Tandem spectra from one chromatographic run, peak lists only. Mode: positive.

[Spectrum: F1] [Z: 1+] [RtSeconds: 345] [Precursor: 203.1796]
peak_mz	RA
81.0704	25.0
95.0859	54.9
105.0702	32.1
107.0858	32.3
109.1015	36.9
119.0857	26.9
121.1013	25.7
133.1012	34.9
147.1168	78.4
203.1795	100.0

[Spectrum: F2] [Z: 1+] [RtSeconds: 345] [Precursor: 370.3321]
peak_mz	RA
60.0451	100.0
67.0549	7.9
69.0705	7.1
74.0606	6.3
81.0704	11.2
95.0859	12.1
109.1015	5.6
116.1072	42.3
280.2637	14.4
298.2741	7.1

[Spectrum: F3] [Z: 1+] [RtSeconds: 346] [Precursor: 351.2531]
peak_mz	RA
57.0343	13.8
67.0548	13.5
71.0862	100.0
81.0705	19.6
93.0702	19.5
95.0860	18.7
99.0808	55.8
107.0859	11.8
109.1014	11.5
121.1014	14.9

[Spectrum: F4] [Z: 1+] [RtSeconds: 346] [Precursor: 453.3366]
peak_mz	RA
81.0705	55.2
95.0860	100.0
107.0860	56.8
109.1015	59.7
119.0859	50.8
121.1016	59.8
133.1015	47.5
149.1325	42.4
175.1483	53.1
453.3416	81.8

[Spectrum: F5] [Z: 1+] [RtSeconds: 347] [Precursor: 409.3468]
peak_mz	RA
95.0859	71.3
107.0858	52.7
109.1014	37.9
121.1013	51.3
149.1324	60.5
163.1481	38.2
175.1481	36.4
177.1637	75.0
203.1794	100.0
205.1587	58.3

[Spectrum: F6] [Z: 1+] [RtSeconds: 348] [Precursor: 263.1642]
peak_mz	RA
67.0549	9.4
81.0704	9.1
93.0703	7.2
95.0860	9.9
119.0858	7.6
123.0442	100.0
133.1013	13.3
147.0805	10.5
147.1168	7.8
161.0960	8.0

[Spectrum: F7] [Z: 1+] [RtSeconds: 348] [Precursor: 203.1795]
peak_mz	RA
81.0704	26.7
95.0859	48.5
105.0702	63.3
107.0858	25.8
109.1014	45.4
119.0856	36.0
133.1012	68.3
147.1167	94.2
161.1325	30.9
203.1794	100.0

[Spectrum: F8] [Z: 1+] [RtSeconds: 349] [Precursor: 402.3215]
peak_mz	RA
63.9431	10.1
84.0448	9.8
98.0604	100.0
128.0706	29.4
146.0812	9.8
306.2789	11.8
336.2899	37.6
354.3001	24.8
366.3004	18.9
384.3108	38.1

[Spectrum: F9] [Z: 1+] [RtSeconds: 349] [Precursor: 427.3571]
peak_mz	RA
95.0859	100.0
107.0858	58.3
109.1014	63.9
121.1014	70.0
149.1325	54.8
163.1480	53.3
175.1481	60.9
177.1635	65.1
189.1638	61.3
203.1794	94.1

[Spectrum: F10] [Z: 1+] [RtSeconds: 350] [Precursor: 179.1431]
peak_mz	RA
67.0549	78.0
79.0548	64.5
81.0704	100.0
83.0497	35.6
91.0547	46.2
93.0703	43.2
95.0859	88.1
97.0652	42.2
119.0857	43.8
179.1430	79.3

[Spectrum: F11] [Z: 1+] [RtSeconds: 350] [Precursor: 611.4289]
peak_mz	RA
313.1295	8.5
317.2090	88.6
318.2150	6.8
335.2068	100.0
336.2079	9.9
353.2165	15.0
483.2765	4.2

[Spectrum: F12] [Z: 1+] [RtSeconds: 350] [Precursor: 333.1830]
peak_mz	RA
93.0700	59.8
95.0855	60.0
107.0854	92.2
121.1011	58.2
145.1012	100.0
225.0796	55.1

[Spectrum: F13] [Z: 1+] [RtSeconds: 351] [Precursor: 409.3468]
peak_mz	RA
95.0860	74.9
107.0859	53.6
109.1015	40.1
121.1015	49.2
149.1326	57.8
163.1483	42.3
175.1484	34.4
177.1639	76.8
203.1796	100.0
205.1589	55.7

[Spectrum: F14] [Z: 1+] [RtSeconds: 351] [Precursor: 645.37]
peak_mz	RA
174.9900	21.4
185.0112	23.0
189.0059	41.7
203.0215	19.5
211.0264	17.6
237.0784	53.9
253.0735	33.9
255.0891	37.1
349.1455	29.1
351.1471	100.0

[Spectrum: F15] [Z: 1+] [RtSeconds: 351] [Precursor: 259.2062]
peak_mz	RA
105.0703	49.1
117.0702	25.4
131.0857	21.0
143.0857	27.2
145.1014	26.1
147.1170	28.9
161.1326	30.7
173.1326	21.3
189.1276	100.0
259.2060	45.9

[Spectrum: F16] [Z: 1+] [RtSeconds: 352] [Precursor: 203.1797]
peak_mz	RA
95.0860	58.1
105.0703	37.1
107.0859	30.7
109.1015	38.9
119.0858	27.3
121.1015	25.3
133.1013	35.7
147.1169	87.5
161.1325	25.0
203.1796	100.0

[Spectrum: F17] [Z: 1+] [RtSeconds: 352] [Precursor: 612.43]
peak_mz	RA
147.0443	25.9
147.1172	4.9
317.2093	85.2
318.2124	25.5
335.2071	100.0
336.2095	45.7
337.2017	10.7
353.2167	28.5
354.2199	11.8
465.2345	4.7

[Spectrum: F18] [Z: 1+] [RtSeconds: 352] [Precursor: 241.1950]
peak_mz	RA
117.0700	12.2
129.0698	12.9
131.0855	17.9
143.0855	21.7
157.1011	19.9
171.1167	38.1
173.1324	26.2
185.1324	43.9
199.1481	35.0
241.1949	100.0

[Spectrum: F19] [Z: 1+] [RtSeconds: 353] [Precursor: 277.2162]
peak_mz	RA
67.0549	25.3
69.0706	19.4
79.0548	49.1
81.0705	42.3
93.0704	100.0
95.0860	32.3
107.0859	59.0
121.1015	38.5
135.1170	40.1
149.1326	21.8

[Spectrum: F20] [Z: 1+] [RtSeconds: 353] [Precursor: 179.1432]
peak_mz	RA
67.0549	74.7
79.0548	55.9
81.0705	100.0
83.0497	39.5
91.0547	49.4
93.0703	53.2
95.0860	91.2
119.0858	72.5
133.1014	42.4
179.1433	76.6

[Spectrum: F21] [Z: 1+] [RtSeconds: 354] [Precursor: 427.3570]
peak_mz	RA
95.0859	100.0
107.0858	66.3
109.1014	71.4
121.1013	58.0
135.1168	44.6
147.1167	36.7
149.1325	39.3
161.1323	39.8
175.1482	60.4
203.1793	51.4

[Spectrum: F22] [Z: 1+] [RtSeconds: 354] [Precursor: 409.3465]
peak_mz	RA
95.0860	70.3
107.0859	100.0
109.1015	42.2
121.1014	42.8
149.1325	31.9
175.1482	31.5
177.1639	69.2
187.1482	26.2
203.1796	32.1
205.1588	75.2

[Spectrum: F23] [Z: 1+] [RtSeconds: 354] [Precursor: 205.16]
peak_mz	RA
95.0859	66.9
107.0858	96.0
109.1014	43.9
119.0858	44.4
121.1013	100.0
145.1012	93.0
163.1117	74.5
175.1481	81.5
187.1483	55.7
205.1587	61.5

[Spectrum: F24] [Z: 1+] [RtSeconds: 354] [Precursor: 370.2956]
peak_mz	RA
81.0704	23.7
84.0449	62.0
86.0605	38.3
88.0761	41.4
95.0860	20.9
98.0604	100.0
116.0708	63.7
304.2639	36.0
322.2740	42.8
352.2843	76.9

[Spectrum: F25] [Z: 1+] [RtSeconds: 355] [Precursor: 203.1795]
peak_mz	RA
81.0704	24.0
95.0859	45.0
105.0702	35.4
107.0859	27.3
109.1014	39.0
119.0857	28.3
121.1013	21.1
133.1012	38.4
147.1168	64.8
203.1795	100.0

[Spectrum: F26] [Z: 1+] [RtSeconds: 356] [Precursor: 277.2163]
peak_mz	RA
67.0548	65.9
69.0704	57.4
79.0547	57.7
81.0339	51.5
81.0703	74.8
93.0702	100.0
95.0495	47.5
95.0858	42.5
107.0857	59.4
277.2161	38.4

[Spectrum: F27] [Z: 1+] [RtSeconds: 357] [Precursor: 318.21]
peak_mz	RA
60.0450	10.9
318.2107	100.0

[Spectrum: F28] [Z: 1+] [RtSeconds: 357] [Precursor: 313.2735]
peak_mz	RA
57.0342	31.9
57.0706	100.0
67.0548	15.9
69.0704	19.7
71.0861	77.5
81.0703	23.4
83.0860	20.1
85.1016	41.4
95.0858	35.5
109.1013	15.9

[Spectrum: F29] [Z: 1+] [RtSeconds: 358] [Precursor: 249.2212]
peak_mz	RA
55.0550	43.3
67.0549	65.7
69.0705	89.4
81.0340	100.0
81.0703	78.3
93.0703	41.4
95.0495	78.4
95.0859	46.8
151.1116	68.0
249.2211	49.5

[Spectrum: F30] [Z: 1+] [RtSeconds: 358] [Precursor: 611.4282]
peak_mz	RA
147.0439	3.2
317.2084	75.1
318.2118	7.2
335.2064	100.0
336.2096	11.4
353.2173	27.2

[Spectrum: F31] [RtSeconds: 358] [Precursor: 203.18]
peak_mz	RA
81.0705	31.4
95.0860	51.2
105.0703	37.9
107.0859	37.7
109.1016	41.6
119.0858	40.6
133.1013	42.6
147.1169	84.5
161.1326	27.4
203.1797	100.0

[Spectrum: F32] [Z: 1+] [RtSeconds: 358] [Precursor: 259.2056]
peak_mz	RA
81.0704	28.6
105.0702	51.1
119.0859	32.4
133.1014	28.6
147.1168	35.3
161.1327	42.8
171.1170	33.3
185.1325	28.7
241.1952	38.7
259.2060	100.0

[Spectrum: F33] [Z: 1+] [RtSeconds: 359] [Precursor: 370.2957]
peak_mz	RA
84.0449	65.4
86.0605	38.2
88.0762	63.0
98.0604	100.0
100.0761	18.8
116.0709	89.5
142.0864	23.0
304.2635	34.9
322.2740	32.8
352.2849	63.7

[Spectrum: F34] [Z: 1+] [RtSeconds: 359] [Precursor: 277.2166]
peak_mz	RA
67.0549	74.5
69.0705	55.4
79.0548	60.6
81.0340	52.1
81.0704	89.1
93.0703	100.0
95.0495	44.3
95.0859	46.1
107.0858	64.8
133.1013	43.1

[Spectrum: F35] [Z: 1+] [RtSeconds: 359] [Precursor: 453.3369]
peak_mz	RA
95.0860	70.1
107.0858	49.2
109.1016	51.4
119.0857	72.3
121.1016	46.3
133.1014	58.3
175.1482	42.7
187.1481	85.6
189.1640	61.8
201.1639	100.0

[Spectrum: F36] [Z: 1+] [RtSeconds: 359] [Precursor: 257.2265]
peak_mz	RA
81.0704	19.6
95.0860	25.4
107.0858	18.7
109.1015	26.0
135.1169	17.5
147.1168	22.9
161.1325	22.9
175.1482	42.0
201.1638	40.5
257.2263	100.0

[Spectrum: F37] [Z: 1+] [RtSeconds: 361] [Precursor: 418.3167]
peak_mz	RA
57.0705	18.0
71.0861	14.2
72.0449	16.7
81.0704	17.0
95.0858	22.9
98.0602	17.6
99.0444	27.6
114.0551	20.1
144.0654	20.5
383.3028	100.0

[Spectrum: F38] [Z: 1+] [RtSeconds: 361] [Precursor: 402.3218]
peak_mz	RA
98.0603	53.9
128.0706	15.4
146.0810	11.7
283.2628	100.0
284.2661	8.2
306.2794	7.2
336.2892	20.7
354.2998	13.2
366.2998	12.2
384.3102	23.5

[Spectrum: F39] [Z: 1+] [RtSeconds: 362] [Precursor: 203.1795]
peak_mz	RA
81.0704	33.2
95.0859	64.7
105.0702	42.6
107.0857	35.4
109.1014	48.6
119.0857	39.5
133.1012	41.4
147.1167	75.9
161.1324	28.8
203.1794	100.0

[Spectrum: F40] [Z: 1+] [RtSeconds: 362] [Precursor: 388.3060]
peak_mz	RA
58.0658	14.9
86.0605	46.0
88.0396	3.9
102.0553	7.6
104.0709	4.2
130.0500	3.5
132.0656	100.0

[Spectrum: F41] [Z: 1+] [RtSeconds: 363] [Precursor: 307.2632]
peak_mz	RA
57.0706	100.0
64.0671	68.0
69.0705	49.9
71.0861	68.1
81.0704	83.8
93.0703	46.4
95.0858	83.9
107.0859	54.2
109.1015	65.3
121.1012	48.5

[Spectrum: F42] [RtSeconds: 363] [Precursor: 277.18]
peak_mz	RA
67.0548	38.0
69.0705	35.3
79.0547	55.4
81.0704	55.4
93.0703	100.0
95.0859	32.6
105.0702	25.1
107.0858	55.9
121.1013	29.4
137.0597	42.4

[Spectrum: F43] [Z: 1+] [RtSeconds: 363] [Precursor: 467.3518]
peak_mz	RA
95.0859	46.9
107.0858	48.6
119.0857	52.8
133.1011	44.9
159.1169	40.6
175.1481	49.5
187.1480	44.7
189.1638	100.0
201.1637	96.3
215.1792	51.1

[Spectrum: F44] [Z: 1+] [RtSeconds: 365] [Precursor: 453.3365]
peak_mz	RA
95.0859	100.0
107.0857	90.3
109.1014	68.6
119.0857	87.0
121.1013	72.3
133.1012	59.6
161.1325	73.3
187.1478	68.2
189.1634	58.5
201.1641	58.1

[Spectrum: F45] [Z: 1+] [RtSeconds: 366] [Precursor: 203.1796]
peak_mz	RA
81.0704	27.5
95.0860	59.7
105.0702	39.2
107.0859	43.0
109.1015	43.1
119.0858	33.3
121.1014	28.0
133.1013	40.2
147.1169	62.9
203.1796	100.0

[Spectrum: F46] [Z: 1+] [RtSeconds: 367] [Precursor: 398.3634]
peak_mz	RA
60.0451	100.0
67.0549	8.3
69.0705	6.7
74.0606	7.4
81.0704	11.7
83.0860	7.1
95.0860	14.8
144.1383	39.9
280.2634	15.8
298.2739	7.5

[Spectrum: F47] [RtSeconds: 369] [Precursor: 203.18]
peak_mz	RA
81.0703	23.4
95.0858	55.3
105.0701	29.7
107.0858	34.7
109.1014	41.8
119.0856	26.9
121.1013	21.8
133.1011	27.8
147.1167	55.9
203.1793	100.0

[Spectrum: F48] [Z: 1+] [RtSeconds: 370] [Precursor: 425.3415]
peak_mz	RA
69.0704	24.2
95.0858	47.1
109.1015	31.9
121.1012	31.8
135.1168	30.6
203.1431	26.8
205.1588	27.0
217.1587	55.3
407.3311	41.1
425.3412	100.0

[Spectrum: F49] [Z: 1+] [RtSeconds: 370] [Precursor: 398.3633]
peak_mz	RA
60.0451	100.0
67.0548	7.5
69.0704	7.4
74.0606	6.7
81.0703	11.2
95.0859	14.0
109.1014	7.8
144.1382	37.6
280.2632	15.6
298.2740	7.3

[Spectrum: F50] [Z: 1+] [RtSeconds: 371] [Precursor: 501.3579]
peak_mz	RA
175.1480	8.4
187.1478	5.4
189.1637	26.8
217.1586	6.7
251.1634	4.8
405.3150	9.6
423.3259	8.8
441.3362	100.0
442.3397	18.8
501.3594	6.1

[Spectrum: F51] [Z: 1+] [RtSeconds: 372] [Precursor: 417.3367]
peak_mz	RA
69.0705	100.0
81.0704	56.2
95.0859	66.1
107.0858	35.0
109.1014	56.0
121.1013	39.3
123.1170	24.4
133.1013	24.1
135.1168	27.6
159.1168	41.8

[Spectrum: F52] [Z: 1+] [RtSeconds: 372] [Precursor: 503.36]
peak_mz	RA
133.1013	4.6
175.1482	6.6
189.1639	18.0
190.1671	15.8
406.3190	8.8
424.3290	7.2
441.3366	8.8
442.3398	100.0
443.3429	37.1
503.3613	4.7

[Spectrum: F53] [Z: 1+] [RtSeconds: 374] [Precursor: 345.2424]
peak_mz	RA
95.0859	100.0
105.0702	45.1
107.0858	60.4
119.0857	46.2
121.1013	81.9
133.1013	42.9
135.1169	56.5
149.0960	42.9
161.1324	79.4
187.1479	43.7

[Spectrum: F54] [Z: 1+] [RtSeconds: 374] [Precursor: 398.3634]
peak_mz	RA
60.0451	100.0
67.0549	9.3
69.0705	10.6
81.0704	17.6
93.0704	8.6
95.0859	19.6
109.1014	8.1
144.1383	39.5
280.2632	16.7
298.2740	8.6

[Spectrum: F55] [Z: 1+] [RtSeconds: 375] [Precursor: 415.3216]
peak_mz	RA
69.0705	100.0
81.0704	85.0
95.0859	76.3
107.0859	33.3
109.1016	52.0
121.0649	35.6
121.1013	37.9
123.1168	32.6
133.1011	31.0
173.0965	34.4

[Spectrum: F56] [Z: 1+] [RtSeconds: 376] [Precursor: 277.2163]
peak_mz	RA
67.0549	25.8
69.0706	17.1
79.0548	57.6
81.0704	36.2
93.0703	100.0
95.0860	26.1
107.0858	65.8
121.1014	55.6
135.1169	57.3
149.1326	26.4

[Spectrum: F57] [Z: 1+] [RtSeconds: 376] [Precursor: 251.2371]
peak_mz	RA
57.0342	39.1
57.0706	35.0
67.0549	40.4
69.0705	25.5
71.0861	30.3
81.0704	58.5
83.0860	16.7
95.0859	100.0
109.1014	45.6
169.1586	49.7

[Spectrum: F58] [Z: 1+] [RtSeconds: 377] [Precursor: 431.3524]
peak_mz	RA
69.0704	100.0
81.0704	51.7
83.0860	69.7
95.0859	64.8
97.0651	55.0
97.1015	51.0
109.0650	46.6
109.1014	60.9
175.1116	43.3
269.1897	64.9

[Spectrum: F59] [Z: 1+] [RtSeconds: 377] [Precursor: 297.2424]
peak_mz	RA
57.0342	9.1
57.0705	21.3
67.0549	14.5
69.0705	9.6
71.0862	17.6
81.0704	26.1
95.0859	27.6
109.1015	13.0
169.1586	25.9
183.1379	100.0

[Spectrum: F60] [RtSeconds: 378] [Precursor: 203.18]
peak_mz	RA
81.0703	27.3
95.0858	48.3
105.0700	39.8
107.0857	29.3
109.1014	36.5
119.0855	39.4
133.1011	49.2
147.1167	66.5
161.1323	30.9
203.1792	100.0

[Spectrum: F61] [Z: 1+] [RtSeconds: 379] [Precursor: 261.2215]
peak_mz	RA
67.0548	41.1
79.0548	35.6
81.0704	55.6
93.0703	59.9
95.0859	63.0
107.0858	51.5
121.1014	59.5
135.1169	42.2
243.2106	47.5
261.2212	100.0

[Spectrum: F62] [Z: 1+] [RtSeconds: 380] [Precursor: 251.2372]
peak_mz	RA
55.0185	37.0
55.0549	29.7
67.0548	33.4
69.0705	100.0
81.0703	52.8
83.0860	48.4
95.0859	84.0
109.1014	32.7
135.1167	29.3
153.1272	48.9

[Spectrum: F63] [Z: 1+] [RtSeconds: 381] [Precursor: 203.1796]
peak_mz	RA
81.0703	26.5
95.0859	59.4
105.0701	33.3
107.0858	34.4
109.1014	39.6
119.0856	35.7
133.1011	38.7
147.1167	67.7
161.1325	26.5
203.1794	100.0

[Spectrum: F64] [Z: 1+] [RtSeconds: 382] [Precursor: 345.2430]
peak_mz	RA
81.0705	53.1
95.0860	81.3
107.0860	53.8
119.0857	47.4
121.1013	57.8
159.1168	61.0
161.1326	46.7
173.1327	47.0
187.1482	46.2
201.1638	100.0

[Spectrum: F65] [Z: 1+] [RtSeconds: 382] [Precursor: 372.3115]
peak_mz	RA
84.0449	71.6
86.0605	31.7
88.0762	34.0
98.0605	100.0
116.0709	52.8
276.2686	12.9
283.2631	13.3
306.2792	78.3
324.2898	67.0
354.3005	86.8

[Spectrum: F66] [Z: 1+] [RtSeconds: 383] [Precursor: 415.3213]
peak_mz	RA
71.0497	65.3
95.0859	93.7
107.0859	70.7
109.1014	100.0
119.0856	67.2
121.1013	75.3
127.1119	75.8
133.1013	83.0
135.1168	81.7
159.1166	71.9

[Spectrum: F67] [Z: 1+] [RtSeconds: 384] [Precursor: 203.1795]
peak_mz	RA
81.0703	22.5
95.0858	47.9
105.0701	38.3
107.0857	27.9
109.1013	40.0
119.0855	41.7
133.1010	44.9
147.1166	80.7
161.1322	33.4
203.1793	100.0

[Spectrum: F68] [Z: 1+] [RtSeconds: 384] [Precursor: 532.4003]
peak_mz	RA
95.0859	31.9
107.0855	26.6
135.1169	30.3
149.1320	33.8
175.1477	34.4
187.1477	24.7
189.1635	72.0
201.1634	70.6
203.1790	100.0
437.3400	26.7

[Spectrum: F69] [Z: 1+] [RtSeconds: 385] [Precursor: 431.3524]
peak_mz	RA
69.0705	64.9
81.0703	35.7
83.0860	30.8
95.0859	43.2
97.0652	95.0
97.1015	23.4
109.0651	100.0
109.1014	27.4
121.1013	21.8
123.1170	32.3

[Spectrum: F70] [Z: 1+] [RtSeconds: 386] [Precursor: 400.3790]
peak_mz	RA
57.0706	5.8
60.0451	100.0
81.0704	5.6
83.0860	6.0
95.0859	7.7
144.1383	36.1
252.2683	6.6
270.2790	7.7
282.2789	28.6
300.2897	14.5

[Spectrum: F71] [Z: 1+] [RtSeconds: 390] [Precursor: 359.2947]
peak_mz	RA
81.0704	33.5
95.0859	72.1
107.0858	49.1
109.1014	100.0
121.1014	57.0
123.1172	31.2
127.1118	41.2
133.1015	38.3
135.1170	32.6
189.1638	30.1

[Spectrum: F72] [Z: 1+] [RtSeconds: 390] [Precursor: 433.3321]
peak_mz	RA
67.0550	20.4
71.0861	100.0
81.0703	29.2
93.0702	20.6
95.0858	59.9
99.0808	49.4
105.0703	26.2
109.1014	27.1
119.0857	31.6
131.0854	29.1

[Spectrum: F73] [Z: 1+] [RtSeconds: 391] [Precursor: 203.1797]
peak_mz	RA
95.0859	54.3
105.0702	36.8
107.0857	28.8
109.1014	39.6
119.0857	41.3
121.1014	25.3
133.1012	59.7
147.1168	81.5
161.1323	34.9
203.1795	100.0

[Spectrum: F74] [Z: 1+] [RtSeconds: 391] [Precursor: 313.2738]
peak_mz	RA
57.0342	28.7
57.0706	100.0
67.0549	13.4
69.0705	17.5
71.0861	74.0
81.0704	22.3
83.0860	19.5
85.1017	43.1
95.0859	34.7
109.1014	20.0

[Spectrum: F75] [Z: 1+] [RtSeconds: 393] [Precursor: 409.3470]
peak_mz	RA
95.0859	100.0
107.0859	63.7
109.1014	57.6
121.1013	58.8
149.1324	62.8
163.1482	54.5
177.1637	61.7
187.1480	55.5
189.1638	74.2
203.1795	64.5

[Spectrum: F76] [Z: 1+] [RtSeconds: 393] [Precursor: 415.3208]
peak_mz	RA
69.0704	100.0
81.0703	45.4
95.0858	56.2
107.0856	30.1
109.1014	39.7
121.0647	26.3
121.1011	35.0
161.1324	20.6
171.0802	21.1
173.0961	24.3

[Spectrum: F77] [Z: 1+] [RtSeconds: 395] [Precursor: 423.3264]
peak_mz	RA
81.0704	36.0
95.0859	70.0
107.0858	38.0
109.1015	60.0
121.1013	48.2
135.1167	36.5
159.1169	38.3
217.1588	66.3
405.3138	38.1
423.3246	100.0

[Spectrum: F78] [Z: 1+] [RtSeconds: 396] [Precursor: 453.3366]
peak_mz	RA
95.0860	30.5
107.0860	17.8
121.1015	19.3
149.1328	17.8
175.1484	19.5
189.1640	28.9
217.1592	29.2
407.3313	39.3
435.3267	24.0
453.3369	100.0

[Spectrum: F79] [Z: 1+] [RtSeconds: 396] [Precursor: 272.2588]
peak_mz	RA
55.0550	37.4
57.0707	53.1
69.0706	100.0
71.0862	29.3
81.0705	30.7
83.0862	88.7
95.0860	27.0
97.1017	67.3
111.1171	20.4
121.1015	21.3

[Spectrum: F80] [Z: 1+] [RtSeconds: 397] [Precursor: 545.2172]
peak_mz	RA
193.0859	31.3
194.0938	66.1
201.0548	11.5
215.1066	98.0
225.0909	18.4
228.0781	18.6
243.1015	100.0
377.1387	12.8
391.1539	41.6
545.2175	20.9

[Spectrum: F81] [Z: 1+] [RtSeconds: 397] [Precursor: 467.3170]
peak_mz	RA
89.0603	100.0
107.0861	46.8
119.0859	57.3
121.1016	51.2
133.1015	72.6
163.1486	52.6
175.1484	80.5
187.1486	47.2
203.1433	47.1
231.1385	62.2

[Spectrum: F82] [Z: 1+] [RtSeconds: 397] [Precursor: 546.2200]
peak_mz	RA
193.0863	34.7
194.0940	77.8
215.1071	97.7
216.1104	24.8
225.0914	17.2
228.0787	15.6
243.1020	100.0
244.1054	25.4
391.1550	35.6
392.1584	19.9

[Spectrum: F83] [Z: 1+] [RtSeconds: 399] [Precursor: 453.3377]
peak_mz	RA
63.9471	39.0
81.0704	43.3
95.0860	64.8
107.0858	47.6
119.0859	40.6
121.1014	45.3
149.1325	39.9
189.1638	42.9
407.3329	45.9
453.3388	100.0

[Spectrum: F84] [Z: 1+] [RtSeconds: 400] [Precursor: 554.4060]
peak_mz	RA
63.9557	22.6
68.0501	45.1
94.0654	25.2
97.1016	32.8
112.0761	32.7
125.0963	28.6
348.2895	82.8
366.3005	97.0
390.3009	46.5
536.3951	100.0

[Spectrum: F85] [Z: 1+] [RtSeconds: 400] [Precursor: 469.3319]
peak_mz	RA
81.0704	45.8
89.0602	100.0
95.0860	71.6
119.0857	48.3
121.1014	35.6
133.0862	38.4
175.1481	39.5
187.1482	40.4
217.1590	36.6
233.1536	63.4

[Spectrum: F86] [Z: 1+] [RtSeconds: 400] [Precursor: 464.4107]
peak_mz	RA
60.0451	100.0
81.0704	21.2
93.0704	10.5
95.0860	16.3
121.1014	10.3
123.1170	47.9
149.1326	23.2
280.2639	23.5
298.2744	14.3
464.4099	10.2

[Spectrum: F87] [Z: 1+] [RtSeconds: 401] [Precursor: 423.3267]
peak_mz	RA
69.0705	62.6
95.0859	82.3
105.0702	61.9
107.0859	68.8
109.1016	82.7
119.0858	90.3
121.1014	62.0
149.1326	100.0
189.1639	94.2
207.1745	65.6

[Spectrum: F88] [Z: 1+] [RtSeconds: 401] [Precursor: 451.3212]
peak_mz	RA
105.0702	53.8
109.1016	37.7
119.0856	52.4
121.1013	42.1
175.1479	69.3
189.1636	39.1
217.1587	100.0
233.1535	91.7
405.3153	33.9
451.3217	78.4

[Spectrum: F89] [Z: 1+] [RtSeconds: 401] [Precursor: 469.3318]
peak_mz	RA
95.0859	100.0
109.1013	50.1
119.0856	54.2
121.1012	43.9
175.1480	51.2
187.1481	45.4
189.1635	69.9
203.1793	45.7
217.1588	49.8
233.1534	92.4

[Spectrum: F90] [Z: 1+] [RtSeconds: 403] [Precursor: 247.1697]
peak_mz	RA
95.0860	9.5
107.0859	12.9
119.0858	16.6
133.1014	28.7
145.1013	17.0
159.1170	17.4
173.1327	9.1
177.0912	16.5
201.1640	100.0
202.1673	9.7

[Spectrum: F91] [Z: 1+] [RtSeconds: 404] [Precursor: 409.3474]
peak_mz	RA
95.0860	83.0
107.0859	54.5
109.1015	51.8
121.1014	57.4
147.1167	51.1
149.1326	89.5
163.1482	100.0
187.1483	59.5
255.2110	49.3
409.3467	55.5

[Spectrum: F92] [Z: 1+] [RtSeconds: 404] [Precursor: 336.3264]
peak_mz	RA
55.0550	33.2
57.0706	32.3
67.0549	52.7
69.0705	77.2
81.0704	97.0
83.0861	65.6
95.0860	100.0
97.1016	52.1
109.1015	71.2
123.1170	32.3

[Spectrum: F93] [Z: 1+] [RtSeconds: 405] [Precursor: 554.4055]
peak_mz	RA
68.0501	48.2
83.0860	21.5
97.1015	27.8
112.0759	29.2
124.0758	46.8
348.2893	65.9
366.3002	91.3
390.3005	38.0
518.3836	19.9
536.3948	100.0

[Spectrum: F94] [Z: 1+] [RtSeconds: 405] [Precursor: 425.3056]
peak_mz	RA
57.0706	19.4
69.0705	100.0
81.0705	30.2
83.0860	35.5
93.0703	19.7
95.0860	36.7
107.0859	27.1
109.1016	22.4
121.1014	23.1
123.1171	17.6

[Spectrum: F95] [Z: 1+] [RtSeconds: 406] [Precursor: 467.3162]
peak_mz	RA
95.0859	68.3
119.0856	80.9
121.1014	78.4
133.1011	100.0
145.1011	73.9
147.1167	61.6
175.1480	91.9
187.1480	70.8
203.1431	72.0
231.1380	66.7

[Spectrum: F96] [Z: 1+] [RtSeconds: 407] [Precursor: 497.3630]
peak_mz	RA
95.0859	53.5
119.0856	55.5
121.1013	45.6
133.1011	44.6
135.1167	40.5
187.1480	41.5
189.1636	39.9
191.1794	53.9
201.1637	100.0
203.1791	37.8

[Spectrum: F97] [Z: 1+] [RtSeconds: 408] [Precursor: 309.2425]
peak_mz	RA
67.0549	31.0
71.0861	100.0
79.0547	34.3
81.0704	44.0
93.0702	57.6
95.0860	37.7
99.0808	50.5
107.0859	35.0
135.1170	35.7
179.1430	58.6

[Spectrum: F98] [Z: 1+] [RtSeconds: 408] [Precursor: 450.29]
peak_mz	RA
64.0180	4.9
89.0602	3.1
117.0336	3.5
145.0285	43.5
146.0317	6.2
177.0547	100.0
178.0581	17.4

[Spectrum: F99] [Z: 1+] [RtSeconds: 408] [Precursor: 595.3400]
peak_mz	RA
480.2173	22.8
494.2363	8.1
495.2416	33.9
496.2485	17.9
511.2726	75.0
512.2753	11.6
529.2834	100.0
530.2886	15.6
531.2990	46.0
571.3290	7.2

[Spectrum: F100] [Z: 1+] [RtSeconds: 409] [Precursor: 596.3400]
peak_mz	RA
480.2170	25.0
495.2404	35.4
496.2463	41.5
511.2726	76.1
512.2753	39.6
513.2668	28.6
529.2830	100.0
530.2864	59.9
531.2924	65.1
532.3018	23.5

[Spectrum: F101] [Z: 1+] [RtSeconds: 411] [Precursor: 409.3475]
peak_mz	RA
95.0861	76.9
107.0860	60.7
109.1016	47.0
121.1016	63.1
149.1327	67.6
163.1484	43.5
175.1485	49.2
177.1641	100.0
203.1798	100.0
205.1591	70.7

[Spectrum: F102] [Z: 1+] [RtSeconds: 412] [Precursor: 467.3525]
peak_mz	RA
95.0860	60.5
107.0859	61.7
109.1016	49.8
119.0858	57.1
121.1013	50.4
133.1013	58.4
175.1482	57.7
187.1481	55.7
189.1638	100.0
201.1639	98.3

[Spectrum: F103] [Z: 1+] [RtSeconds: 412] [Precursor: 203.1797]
peak_mz	RA
81.0704	19.5
95.0859	49.3
105.0702	36.4
107.0858	28.4
109.1015	36.4
119.0857	39.1
133.1012	61.3
147.1168	70.3
161.1324	30.2
203.1796	100.0

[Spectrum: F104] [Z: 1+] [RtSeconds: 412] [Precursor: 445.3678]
peak_mz	RA
69.0705	22.4
81.0704	17.3
95.0860	16.9
97.0652	100.0
107.0860	9.7
109.0651	88.9
109.1015	15.4
121.1014	9.0
123.0807	10.4
123.1171	8.8

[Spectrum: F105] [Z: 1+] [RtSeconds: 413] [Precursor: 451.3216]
peak_mz	RA
95.0859	88.5
119.0856	88.6
121.1013	65.3
133.1012	84.1
175.1479	83.9
177.1637	61.5
187.1483	70.6
189.1636	100.0
201.1639	94.7
451.3199	71.6

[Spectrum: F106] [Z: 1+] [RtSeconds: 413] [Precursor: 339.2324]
peak_mz	RA
81.0704	100.0
95.0860	26.0
105.0702	41.3
145.1012	36.6
175.1482	39.8
197.1325	43.8
223.1480	23.2
279.2106	26.5
293.2263	33.9
339.2320	26.2

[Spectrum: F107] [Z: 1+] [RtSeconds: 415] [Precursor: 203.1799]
peak_mz	RA
81.0705	24.3
93.0704	21.0
95.0860	57.7
105.0703	24.3
107.0860	38.4
109.1016	39.6
121.1015	32.2
133.1013	34.5
147.1170	55.8
203.1797	100.0

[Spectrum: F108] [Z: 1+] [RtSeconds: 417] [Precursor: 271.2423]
peak_mz	RA
81.0705	38.5
95.0860	56.2
105.0703	42.7
109.1015	52.9
119.0858	36.3
133.1014	34.9
147.1169	35.6
161.1326	45.0
175.1483	46.0
271.2420	100.0

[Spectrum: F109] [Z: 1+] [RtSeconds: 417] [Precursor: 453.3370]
peak_mz	RA
93.0703	19.4
95.0860	31.9
107.0859	22.1
119.0858	55.6
121.1014	26.0
135.1170	33.3
175.1482	69.3
189.1639	100.0
191.1796	32.4
203.1796	18.3

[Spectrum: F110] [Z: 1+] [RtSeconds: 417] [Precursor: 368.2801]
peak_mz	RA
58.0659	33.4
67.0548	10.7
72.0450	28.6
74.0607	18.9
81.0705	14.1
83.0859	7.9
86.0606	100.0
95.0860	16.5
100.0398	59.6
114.0553	98.0

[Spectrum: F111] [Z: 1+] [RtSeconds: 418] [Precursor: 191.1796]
peak_mz	RA
69.0705	23.8
83.0860	14.5
93.0703	19.6
95.0860	61.0
107.0859	33.0
109.1015	30.3
121.1014	69.6
135.1169	54.2
149.1326	15.0
191.1795	100.0

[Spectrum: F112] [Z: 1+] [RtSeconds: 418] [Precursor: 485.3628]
peak_mz	RA
95.0859	7.6
119.0856	6.6
175.1482	11.5
189.1638	33.0
217.1588	9.0
235.1692	7.8
271.2059	6.4
425.3416	100.0
426.3447	18.5
485.3643	9.2

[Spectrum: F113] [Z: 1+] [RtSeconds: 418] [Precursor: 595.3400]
peak_mz	RA
262.0865	25.2
280.0974	20.7
294.0766	45.6
449.2362	28.1
450.2430	21.5
451.2523	27.7
465.2680	69.1
467.2838	100.0
511.2743	16.3
531.2999	35.0

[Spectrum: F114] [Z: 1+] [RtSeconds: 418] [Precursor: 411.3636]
peak_mz	RA
81.0706	46.1
95.0862	89.6
107.0861	61.9
109.1017	48.5
121.1017	57.1
135.1172	42.1
149.1329	65.4
163.1485	100.0
177.1642	44.7
189.1642	51.1

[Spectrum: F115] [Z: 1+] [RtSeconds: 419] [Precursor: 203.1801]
peak_mz	RA
95.0860	44.0
105.0703	30.6
107.0860	24.0
109.1016	35.0
119.0859	38.6
121.1015	19.0
133.1014	52.9
147.1170	73.1
161.1327	27.0
203.1797	100.0

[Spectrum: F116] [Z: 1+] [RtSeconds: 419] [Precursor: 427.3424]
peak_mz	RA
57.0707	81.7
69.0706	66.0
71.0862	56.9
81.0705	83.3
83.0861	72.3
95.0861	100.0
97.1017	50.2
109.1016	63.5
121.1015	52.2
135.1170	53.5

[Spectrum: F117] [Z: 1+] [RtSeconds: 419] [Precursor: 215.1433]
peak_mz	RA
131.0858	23.5
145.0650	54.7
145.1013	15.8
155.0856	12.3
159.0807	58.2
159.1168	8.8
187.1483	35.5
197.1328	9.5
200.1198	9.6
215.1434	100.0

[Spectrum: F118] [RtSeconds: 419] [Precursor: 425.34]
peak_mz	RA
69.0706	52.8
81.0705	28.2
95.0861	44.0
107.0861	25.0
109.1016	29.9
121.1016	22.2
203.1435	32.9
205.1591	52.4
407.3316	22.2
425.3419	100.0

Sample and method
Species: Euphorbiaceae
Instrument: Q-Exactive Plus
Preparation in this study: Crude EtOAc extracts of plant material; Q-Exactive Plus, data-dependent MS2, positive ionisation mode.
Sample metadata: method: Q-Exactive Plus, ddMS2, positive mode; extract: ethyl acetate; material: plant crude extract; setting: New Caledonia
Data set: New Caledonian Euphorbiaceae part1
Keywords: euphorbiaceae, new-caledonia
Accession: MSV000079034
